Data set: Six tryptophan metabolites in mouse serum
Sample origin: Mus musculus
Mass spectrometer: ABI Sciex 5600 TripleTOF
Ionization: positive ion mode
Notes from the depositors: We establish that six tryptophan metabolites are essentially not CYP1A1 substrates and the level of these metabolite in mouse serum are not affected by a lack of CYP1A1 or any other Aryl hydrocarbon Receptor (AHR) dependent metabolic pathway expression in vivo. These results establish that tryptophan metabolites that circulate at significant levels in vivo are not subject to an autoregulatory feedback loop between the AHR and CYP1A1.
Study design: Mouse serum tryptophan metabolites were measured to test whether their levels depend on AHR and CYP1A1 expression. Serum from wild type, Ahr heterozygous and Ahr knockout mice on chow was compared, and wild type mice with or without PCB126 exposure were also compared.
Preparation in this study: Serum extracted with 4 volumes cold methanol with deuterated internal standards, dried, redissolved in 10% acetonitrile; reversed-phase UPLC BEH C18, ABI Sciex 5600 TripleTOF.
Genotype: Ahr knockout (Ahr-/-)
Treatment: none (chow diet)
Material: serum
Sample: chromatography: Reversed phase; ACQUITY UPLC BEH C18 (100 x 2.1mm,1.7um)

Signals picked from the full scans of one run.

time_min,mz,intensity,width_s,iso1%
11.01,538.2807,2.8e4,16,29
11.01,569.2106,4.3e3,21,-
11.01,554.2460,2.9e3,18,-
11.01,551.2003,1.5e3,16,49
11.05,462.2675,5.5e4,13,30
11.05,560.2627,7.9e3,16,29
11.05,977.4955,2.6e3,10,-
11.10,373.2742,6.1e4,8,26
11.10,355.2636,3.3e4,8,27
11.10,516.2992,2.7e4,21,-
11.10,431.2775,1.3e4,8,28
11.10,397.1836,1.2e4,13,20
11.10,391.2845,7.2e3,8,26
11.10,533.3254,3.9e3,21,32
11.10,337.2531,2.1e3,13,17
11.14,375.2019,1.8e3,13,-
11.18,467.1530,3.7e3,10,-
11.18,283.1520,3.1e3,10,-
11.18,409.1831,2.8e3,8,-
11.27,373.2741,7.6e4,10,-
11.27,239.1262,3.4e4,8,-
11.27,374.2783,3.3e4,10,-
11.27,355.2639,1.8e4,10,22
11.27,199.1335,1.5e4,8,-
11.27,431.2779,5.4e3,10,-
11.31,125.0959,1.8e3,8,-
11.40,369.1894,3.2e3,16,20
11.40,311.1472,2.1e3,13,20
11.44,389.2694,7.8e4,8,32
11.44,353.2482,5.7e4,8,-
11.44,371.2592,2.7e4,8,25
11.44,429.2618,2.2e4,10,25
11.44,424.3062,1.0e4,8,29
11.44,335.2378,6.2e3,8,-
11.44,343.2638,5.4e3,8,-
11.44,543.2484,2.2e3,13,-
11.48,391.2850,1.9e5,8,-
11.48,817.5820,1.3e5,8,-
11.48,373.2746,1.2e5,8,26
11.48,392.2889,1.1e5,8,6
11.48,431.2777,6.4e4,8,23
11.48,355.2635,3.2e4,10,28
11.48,337.2519,2.7e3,10,-
11.48,485.2362,1.3e3,13,-
11.48,244.6385,1.3e3,10,-
11.53,397.1833,1.2e4,8,22
11.53,407.2801,1.2e4,8,28
11.53,441.2104,5.9e3,10,22
11.53,549.2390,2.8e3,8,-
11.53,473.3265,2.6e3,18,-
11.53,265.1351,1.8e3,10,-
11.57,455.3163,2.6e3,13,-
11.57,383.2054,1.7e3,16,-
11.61,237.1486,5.0e3,13,-
11.61,277.1415,4.1e3,13,15
11.66,250.1783,3.6e3,10,13
11.70,355.2091,5.6e3,18,21
11.70,228.1960,2.6e3,13,15
11.74,311.1837,1.0e5,8,19
11.74,407.2800,4.3e4,8,24
11.74,271.1913,2.9e4,8,18
11.74,289.2017,2.7e4,8,-
11.74,389.2689,1.9e4,8,23
11.74,429.2619,1.8e4,8,24
11.74,411.1994,1.4e4,10,23
11.74,342.1124,2.3e3,8,-
11.74,371.2071,1.5e3,10,27
11.79,229.1434,4.3e3,10,-
11.79,371.2584,3.0e3,8,-
11.79,353.2482,2.1e3,8,-
11.79,251.1253,1.7e3,10,-
11.96,311.1832,7.8e3,13,-
11.96,457.3315,3.5e3,10,-
11.96,271.1907,3.4e3,13,-
12.00,411.1991,9.8e4,8,22
12.00,257.1742,7.8e3,8,-
12.00,371.2063,5.2e3,18,-
12.00,443.2653,2.1e3,16,-
12.00,342.2647,2.1e3,10,-
12.00,461.2753,1.8e3,13,-
12.09,389.2690,2.0e5,10,27
12.09,407.2799,1.1e5,10,-
12.09,408.2837,5.8e4,10,-
12.09,429.2618,2.5e4,10,23
12.09,371.2588,1.4e4,10,31
12.09,357.2794,6.0e3,8,-
12.09,534.3163,3.4e3,16,33
12.09,547.2244,3.0e3,10,-
12.09,354.2511,2.6e3,16,-
12.09,343.2645,2.1e3,10,-
12.09,445.2409,1.5e3,8,-
12.13,512.3360,3.4e3,10,22
12.13,386.2911,1.7e3,13,-
12.13,439.3204,1.6e3,13,-
12.26,353.1929,1.2e4,13,-
12.26,455.2260,4.6e3,8,-
12.26,309.1305,4.0e3,10,-
12.26,397.2192,3.1e3,16,-
12.26,297.1667,3.1e3,10,-
12.26,415.2323,1.5e3,18,-
